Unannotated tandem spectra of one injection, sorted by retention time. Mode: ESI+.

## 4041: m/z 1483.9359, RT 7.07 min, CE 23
M/Z | Height
168.0661 | 34
184.0734 | 335
186.0763 | 247
203.0823 | 117
204.0865 | 999
222.0979 | 38
264.2693 | 78
274.0919 | 122
292.1031 | 121
366.1388 | 209
612.6093 | 118
630.6182 | 465
631.6237 | 40
695.4590 | 32
732.5508 | 124
754.5358 | 132
755.5381 | 42
792.6664 | 155
890.8978 | 32
954.7234 | 90
1117.3033 | 60
1117.8040 | 34
1118.3010 | 32
1157.7971 | 168
1245.8254 | 73
1448.8947 | 78

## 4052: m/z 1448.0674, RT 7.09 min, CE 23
M/Z | Height
184.0732 | 951
264.2688 | 35
630.6163 | 63
732.5533 | 999
733.5579 | 73
758.5709 | 49
1157.7986 | 58

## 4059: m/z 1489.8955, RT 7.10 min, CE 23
M/Z | Height
184.0733 | 999
732.5536 | 563
758.5691 | 620
1197.7959 | 209
1198.7981 | 811
1199.7979 | 52
1489.8927 | 177

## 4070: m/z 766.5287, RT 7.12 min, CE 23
M/Z | Height
184.0733 | 134
623.5027 | 75
624.5060 | 134
625.5099 | 999

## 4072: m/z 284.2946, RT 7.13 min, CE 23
M/Z | Height
284.2945 | 999

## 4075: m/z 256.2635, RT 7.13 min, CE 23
M/Z | Height
256.2635 | 999

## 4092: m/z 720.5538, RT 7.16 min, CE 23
M/Z | Height
184.0732 | 999
720.5536 | 230

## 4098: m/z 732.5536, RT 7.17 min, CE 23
M/Z | Height
184.0731 | 999
732.5529 | 223

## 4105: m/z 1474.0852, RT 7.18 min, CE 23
M/Z | Height
184.0733 | 999
732.5547 | 75
733.5571 | 63
734.5594 | 47
758.5693 | 798
759.5739 | 70
780.5524 | 48
781.5543 | 39

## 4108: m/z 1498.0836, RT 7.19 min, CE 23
M/Z | Height
184.0732 | 999
185.0767 | 40
721.4778 | 38
754.5345 | 64
755.5425 | 53
758.5676 | 434
759.5718 | 453
780.5524 | 76
781.5533 | 58
782.5647 | 97
783.5677 | 97

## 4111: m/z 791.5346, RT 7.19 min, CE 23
M/Z | Height
605.5496 | 136
606.5533 | 941
649.5185 | 97
650.5219 | 999

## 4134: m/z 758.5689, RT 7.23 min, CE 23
M/Z | Height
184.0732 | 999
758.5690 | 226

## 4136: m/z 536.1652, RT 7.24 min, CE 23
M/Z | Height
149.0448 | 100
167.0554 | 104
221.0844 | 37
223.0641 | 58
239.0948 | 63
281.0509 | 274
297.0829 | 33
299.0617 | 999
359.0286 | 121
415.0367 | 442
503.1072 | 348
519.1389 | 57

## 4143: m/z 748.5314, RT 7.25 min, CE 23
M/Z | Height
184.0732 | 999
185.0769 | 244
186.0778 | 84
359.2581 | 74

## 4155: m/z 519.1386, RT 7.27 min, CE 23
M/Z | Height
73.0468 | 43
91.0573 | 38
149.0448 | 182
167.0554 | 187
221.0845 | 43
223.0636 | 70
239.0948 | 70
281.0509 | 257
299.0616 | 999
341.0173 | 40
344.9763 | 117
359.0284 | 148
415.0365 | 458
503.1061 | 41

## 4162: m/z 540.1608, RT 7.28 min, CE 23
M/Z | Height
256.2639 | 500
283.0486 | 300
284.2948 | 247
285.0448 | 169
299.0633 | 245
300.0614 | 209
301.0591 | 999
302.0595 | 344
303.0576 | 374
311.2945 | 280
417.0355 | 175
418.0341 | 253
419.0334 | 650
507.1048 | 669
523.1345 | 235

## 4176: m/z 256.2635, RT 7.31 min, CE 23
M/Z | Height
256.2633 | 999

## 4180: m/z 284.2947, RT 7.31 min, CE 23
M/Z | Height
284.2946 | 999

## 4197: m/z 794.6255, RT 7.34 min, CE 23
M/Z | Height
86.0963 | 35
146.9817 | 44
184.0732 | 999
611.5004 | 154
653.5406 | 111
735.4931 | 219
794.6324 | 161

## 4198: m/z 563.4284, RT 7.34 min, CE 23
M/Z | Height
397.3304 | 5
563.4274 | 999

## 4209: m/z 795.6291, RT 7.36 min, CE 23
M/Z | Height
184.0733 | 999
185.0770 | 89
612.5042 | 96
736.4969 | 153
795.6321 | 183

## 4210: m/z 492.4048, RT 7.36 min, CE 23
M/Z | Height
56.4789 | 899
61.2570 | 894
72.2971 | 933
89.4730 | 797
114.5049 | 896
127.1413 | 854
133.1916 | 877
142.8087 | 848
147.7577 | 910
157.7570 | 893
186.6644 | 999
222.6018 | 930
240.4973 | 772
333.8443 | 886
355.4951 | 793

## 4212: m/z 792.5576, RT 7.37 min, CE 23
M/Z | Height
184.0731 | 605
605.5494 | 81
606.5530 | 195
607.5562 | 595
651.5337 | 999
652.5363 | 43

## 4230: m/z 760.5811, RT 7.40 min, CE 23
M/Z | Height
184.0731 | 999
185.0768 | 143

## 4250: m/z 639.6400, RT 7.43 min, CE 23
M/Z | Height
82.9595 | 999
201.8435 | 827
263.7144 | 681
289.0482 | 797
388.3738 | 881
445.3364 | 871
617.1055 | 889

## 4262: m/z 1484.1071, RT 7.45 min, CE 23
M/Z | Height
184.0732 | 999
760.5845 | 986
761.5878 | 54

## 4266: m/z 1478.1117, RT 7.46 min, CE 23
M/Z | Height
184.0732 | 999
185.0768 | 53
718.5751 | 34
719.5773 | 32
760.5844 | 555
761.5878 | 551

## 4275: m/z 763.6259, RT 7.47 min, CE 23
M/Z | Height
184.0732 | 999
185.0770 | 341
186.0776 | 245

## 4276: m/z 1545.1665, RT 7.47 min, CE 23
M/Z | Height
184.0732 | 999
185.0768 | 60
760.5850 | 311
761.5881 | 276
782.5676 | 67
783.5706 | 82
784.5831 | 322
785.5873 | 285
1545.1647 | 415

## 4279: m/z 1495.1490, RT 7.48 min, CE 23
M/Z | Height
184.0732 | 999
185.0768 | 71
658.6491 | 38
734.5679 | 253
735.5718 | 234
760.5842 | 313
761.5877 | 303
782.5659 | 57
1495.1489 | 472

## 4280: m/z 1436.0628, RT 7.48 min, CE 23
M/Z | Height
577.5186 | 999
578.5220 | 53

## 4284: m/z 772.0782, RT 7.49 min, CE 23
M/Z | Height
184.0732 | 999

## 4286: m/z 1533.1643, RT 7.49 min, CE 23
M/Z | Height
184.0732 | 999
185.0768 | 46
577.5190 | 114
723.4930 | 60
724.4958 | 45
760.5845 | 641
761.5875 | 155
762.5905 | 41
772.5837 | 39
773.5876 | 67
782.5659 | 176
783.5697 | 162
784.5755 | 109

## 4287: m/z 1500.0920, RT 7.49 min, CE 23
M/Z | Height
184.0733 | 197
599.5004 | 83
600.5044 | 46
723.4931 | 259
724.4969 | 202
760.5845 | 82
761.5885 | 38
782.5667 | 999
783.5699 | 912
784.5759 | 65

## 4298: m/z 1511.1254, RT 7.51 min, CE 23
M/Z | Height
184.0731 | 999
185.0767 | 62
760.5842 | 514
761.5876 | 485
782.5661 | 62

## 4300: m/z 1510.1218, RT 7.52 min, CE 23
M/Z | Height
184.0732 | 999
577.5183 | 30
578.5234 | 33
760.5844 | 870
761.5873 | 93
782.5668 | 32

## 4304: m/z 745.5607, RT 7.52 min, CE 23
M/Z | Height
184.0732 | 482
185.0769 | 44
603.5344 | 100
604.5374 | 999

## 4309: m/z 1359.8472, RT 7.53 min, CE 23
M/Z | Height
994.7184 | 5
1359.8478 | 999

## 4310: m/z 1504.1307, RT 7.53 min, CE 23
M/Z | Height
184.0732 | 999
185.0768 | 58
760.5847 | 547
761.5881 | 507
786.5993 | 39
787.6032 | 43

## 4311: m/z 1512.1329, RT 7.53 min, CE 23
M/Z | Height
184.0732 | 999
185.0768 | 97
603.5343 | 195
627.5343 | 211
760.5840 | 311
761.5881 | 479
762.5903 | 261
766.5358 | 62
767.5367 | 103
768.5423 | 53
782.5651 | 53

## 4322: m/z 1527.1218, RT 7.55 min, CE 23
M/Z | Height
184.0733 | 399
599.4995 | 83
600.5043 | 50
723.4935 | 281
724.4962 | 224
760.5842 | 155
761.5859 | 44
782.5670 | 999
783.5705 | 895
784.5752 | 55
808.5820 | 72
809.5856 | 61

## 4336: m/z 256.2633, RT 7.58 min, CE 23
M/Z | Height
256.1856 | 9
256.2633 | 999

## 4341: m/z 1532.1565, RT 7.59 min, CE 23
M/Z | Height
184.0732 | 999
185.0768 | 90
603.5349 | 38
760.5851 | 38
766.5364 | 48
782.5665 | 87
786.5999 | 296
787.6033 | 454
788.5161 | 220
788.6072 | 234
789.5193 | 38
808.5828 | 44
1532.1731 | 34

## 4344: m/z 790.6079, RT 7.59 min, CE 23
M/Z | Height
164.0084 | 41
184.0734 | 400
185.0771 | 150
186.0777 | 133
187.0812 | 30
605.5502 | 999
606.5539 | 37
649.5165 | 106
747.4935 | 82
790.6153 | 116

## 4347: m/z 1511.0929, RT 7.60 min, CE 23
M/Z | Height
164.0082 | 86
184.0732 | 255
341.3044 | 48
603.5339 | 912
604.5383 | 66
627.5341 | 999
628.5372 | 47
723.4918 | 39
724.4950 | 46
760.5825 | 59
761.5863 | 62
766.5347 | 236
767.5380 | 305
768.5421 | 184
786.6003 | 95

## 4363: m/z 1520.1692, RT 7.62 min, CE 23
M/Z | Height
184.0732 | 999
185.0768 | 69
387.2899 | 33
603.5331 | 55
604.5378 | 36
734.5700 | 35
760.5846 | 467
761.5878 | 452
786.6045 | 57
787.6028 | 94

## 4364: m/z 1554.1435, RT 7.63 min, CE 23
M/Z | Height
184.0732 | 999
185.0767 | 108
627.5325 | 35
723.4928 | 31
749.5105 | 32
766.5358 | 90
786.6002 | 287
787.6036 | 420
788.5168 | 123
788.6075 | 199
790.5361 | 64
808.5822 | 102
809.5864 | 70
810.5928 | 35
812.5181 | 208
813.5216 | 45

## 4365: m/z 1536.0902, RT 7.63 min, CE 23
M/Z | Height
164.0082 | 32
184.0731 | 302
341.3047 | 70
603.5341 | 139
604.5382 | 56
627.5340 | 999
628.5375 | 46
651.5334 | 140
760.5841 | 48
766.5347 | 61
767.5369 | 79
768.5450 | 69
786.5993 | 157
790.5341 | 90
791.5379 | 117
792.5408 | 65

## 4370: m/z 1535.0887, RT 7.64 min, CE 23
M/Z | Height
184.0732 | 425
185.0764 | 31
341.3051 | 94
603.5347 | 80
604.5364 | 73
627.5340 | 999
628.5374 | 806
651.5339 | 94
652.5366 | 85
760.5848 | 49
761.5887 | 38
766.5356 | 41
767.5372 | 39
768.5425 | 43
769.5544 | 31
786.5987 | 136
787.6034 | 109
790.5334 | 54
791.5388 | 60
792.5398 | 43
808.5814 | 34

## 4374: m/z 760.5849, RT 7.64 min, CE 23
M/Z | Height
184.0731 | 999
760.5846 | 245

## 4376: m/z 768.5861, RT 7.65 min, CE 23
M/Z | Height
184.0732 | 73
341.3049 | 168
627.5338 | 999
628.5381 | 36

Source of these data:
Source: Homo sapiens
Instrument: Thermo Orbitrap Exploris 240
Sample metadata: time: 72 hours post infection; treatment: HCMV infection (TB40/E-GFP); strain: HFF-hTERT fibroblasts; material: cultured fibroblast cells; sample source: Primary human fibroblast cells (HFF)
Title: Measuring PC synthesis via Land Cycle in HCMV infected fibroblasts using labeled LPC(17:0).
